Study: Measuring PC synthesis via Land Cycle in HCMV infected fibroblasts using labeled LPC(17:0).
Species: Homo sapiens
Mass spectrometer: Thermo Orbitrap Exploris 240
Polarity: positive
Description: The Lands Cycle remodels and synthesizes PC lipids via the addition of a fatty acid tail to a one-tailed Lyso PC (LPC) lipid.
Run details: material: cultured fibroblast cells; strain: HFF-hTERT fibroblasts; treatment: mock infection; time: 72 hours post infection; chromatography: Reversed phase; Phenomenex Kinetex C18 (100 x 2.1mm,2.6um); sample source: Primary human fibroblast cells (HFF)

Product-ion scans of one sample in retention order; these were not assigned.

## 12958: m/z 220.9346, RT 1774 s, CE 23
# m/z	Intensity
56.9302	134
60.9573	126
65.0195	134
90.9768	500
111.1257	146
183.1931	138
183.8401	144
202.0780	1000

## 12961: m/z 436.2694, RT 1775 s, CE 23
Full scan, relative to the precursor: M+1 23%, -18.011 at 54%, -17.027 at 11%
# m/z	Intensity
69.0331	477
82.0866	666
228.9681	1000
273.3035	533
382.3858	549

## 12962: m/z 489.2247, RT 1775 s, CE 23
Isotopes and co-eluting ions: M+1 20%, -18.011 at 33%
# m/z	Intensity
52.9398	59
80.9843	54
228.9711	182
241.2616	60
489.2254	1000

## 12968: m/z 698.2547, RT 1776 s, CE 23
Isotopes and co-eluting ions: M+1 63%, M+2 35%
# m/z	Intensity
91.9767	401
124.9551	363
157.1911	374
165.0579	391
202.0657	1000
295.1031	896
419.4604	393

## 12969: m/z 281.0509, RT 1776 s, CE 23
# m/z	Intensity
62.9875	240
66.9957	334
72.8929	275
180.7916	282
196.0618	283
228.9703	467
252.2832	258
281.0513	1000

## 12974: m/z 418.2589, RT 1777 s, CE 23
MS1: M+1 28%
# m/z	Intensity
68.9002	593
88.9781	702
228.9627	1000
320.2185	486
320.8398	569

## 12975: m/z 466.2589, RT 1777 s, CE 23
# m/z	Intensity
67.9336	818
90.9482	676
136.8622	808
171.9150	692
227.8020	813
228.9650	1000

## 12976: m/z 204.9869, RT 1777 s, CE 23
# m/z	Intensity
78.0710	102
84.9598	109
88.9784	205
103.0680	96
204.9869	1000

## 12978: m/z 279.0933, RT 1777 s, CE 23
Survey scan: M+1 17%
# m/z	Intensity
70.9444	49
202.0890	97
228.9613	94
279.0930	1000

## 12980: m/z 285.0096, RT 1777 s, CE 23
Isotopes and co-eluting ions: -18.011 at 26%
# m/z	Intensity
109.9484	547
202.0890	1000

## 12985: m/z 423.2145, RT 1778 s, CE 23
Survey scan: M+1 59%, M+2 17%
# m/z	Intensity
86.8891	57
86.9713	69
88.9781	74
93.0296	51
116.1284	60
127.9140	58
133.9341	46
138.0463	53
195.9915	57
228.9637	58
240.2180	55
278.8749	50
423.2139	1000

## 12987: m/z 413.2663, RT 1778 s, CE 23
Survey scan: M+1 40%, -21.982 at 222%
# m/z	Intensity
70.0215	121
77.0422	112
88.9784	121
202.0658	171
228.9658	654
298.1180	118
413.2657	1000

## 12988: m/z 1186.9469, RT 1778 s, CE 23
# m/z	Intensity
143.1484	551
161.0104	479
179.0022	550
202.0889	1000
748.1474	563

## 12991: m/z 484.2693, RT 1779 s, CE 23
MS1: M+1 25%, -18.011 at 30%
# m/z	Intensity
98.0891	324
102.0988	309
368.9125	296
484.2747	1000

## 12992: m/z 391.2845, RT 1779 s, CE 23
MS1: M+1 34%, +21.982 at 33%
# m/z	Intensity
55.1994	551
86.0689	521
87.3979	620
94.5062	523
155.5153	535
228.9669	1000
280.4942	640

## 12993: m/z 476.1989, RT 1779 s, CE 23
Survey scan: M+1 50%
# m/z	Intensity
63.9274	494
112.0317	566
184.9581	498
196.9712	485
202.0890	1000
203.2371	606
313.3748	520
361.9677	567

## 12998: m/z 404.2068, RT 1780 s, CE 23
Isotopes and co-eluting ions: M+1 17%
# m/z	Intensity
70.0443	298
139.9772	380
228.9637	1000
342.7922	444

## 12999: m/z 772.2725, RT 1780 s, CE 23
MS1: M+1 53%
# m/z	Intensity
80.9480	1000
107.9670	927
238.2121	955
371.0956	806
481.7715	920
749.2184	952
768.7496	919

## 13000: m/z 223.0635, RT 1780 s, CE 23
# m/z	Intensity
94.9187	240
172.0002	183
209.0886	191
223.0637	1000

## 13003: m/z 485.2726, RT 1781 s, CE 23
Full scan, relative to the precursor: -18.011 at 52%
# m/z	Intensity
90.9050	695
208.1756	694
221.9431	630
228.9609	1000
228.9732	835
265.9715	718
302.9190	563
395.7007	831

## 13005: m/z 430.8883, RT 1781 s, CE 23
# m/z	Intensity
102.0265	285
228.9616	338
259.7917	260
359.0282	382
361.0267	1000
413.0938	307

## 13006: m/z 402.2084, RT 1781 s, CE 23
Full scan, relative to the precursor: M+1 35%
# m/z	Intensity
65.9835	939
88.9785	1000
104.1125	855
159.8266	850
163.1456	873
213.8634	988
223.2073	985
228.9659	937
257.8437	921

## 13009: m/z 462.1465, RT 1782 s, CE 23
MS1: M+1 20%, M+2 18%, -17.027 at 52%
# m/z	Intensity
63.5008	660
87.7978	756
101.4560	725
109.6955	676
114.7601	735
121.7979	770
134.4439	693
178.4986	616
202.9525	671
214.6292	678
219.6048	884
228.9670	1000

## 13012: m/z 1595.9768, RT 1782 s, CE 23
# m/z	Intensity
219.0594	899
251.2095	1000
279.5575	968
363.7475	872
799.4953	990
869.0276	962

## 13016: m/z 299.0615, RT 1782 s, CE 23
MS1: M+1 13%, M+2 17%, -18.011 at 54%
# m/z	Intensity
57.9948	764
80.0785	835
223.1975	764
225.1275	1000
299.0635	843

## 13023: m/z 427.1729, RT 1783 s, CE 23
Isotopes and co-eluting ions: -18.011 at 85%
# m/z	Intensity
63.0819	170
136.8960	182
202.0659	318
202.0890	389
225.8206	202
228.9660	220
248.8047	183
392.3869	201
410.2940	231
427.1710	1000

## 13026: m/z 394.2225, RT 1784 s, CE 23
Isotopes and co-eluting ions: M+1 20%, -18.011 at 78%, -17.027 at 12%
# m/z	Intensity
57.4782	372
63.1008	369
66.6285	334
119.1216	345
141.6350	299
185.4700	341
212.4904	393
228.9677	1000
351.9866	359

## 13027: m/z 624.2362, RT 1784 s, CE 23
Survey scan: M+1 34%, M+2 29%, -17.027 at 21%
# m/z	Intensity
68.0117	440
228.9616	1000
228.9743	524
229.2614	511
239.8016	522
401.4616	445
602.2336	431

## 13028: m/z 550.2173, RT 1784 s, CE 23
# m/z	Intensity
73.9421	597
88.9783	547
228.9673	1000
238.9944	526
249.8993	459
368.7500	529

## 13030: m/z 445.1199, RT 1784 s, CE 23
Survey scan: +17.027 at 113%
# m/z	Intensity
60.0383	890
61.9398	748
133.0557	983
181.2329	825
285.1674	1000
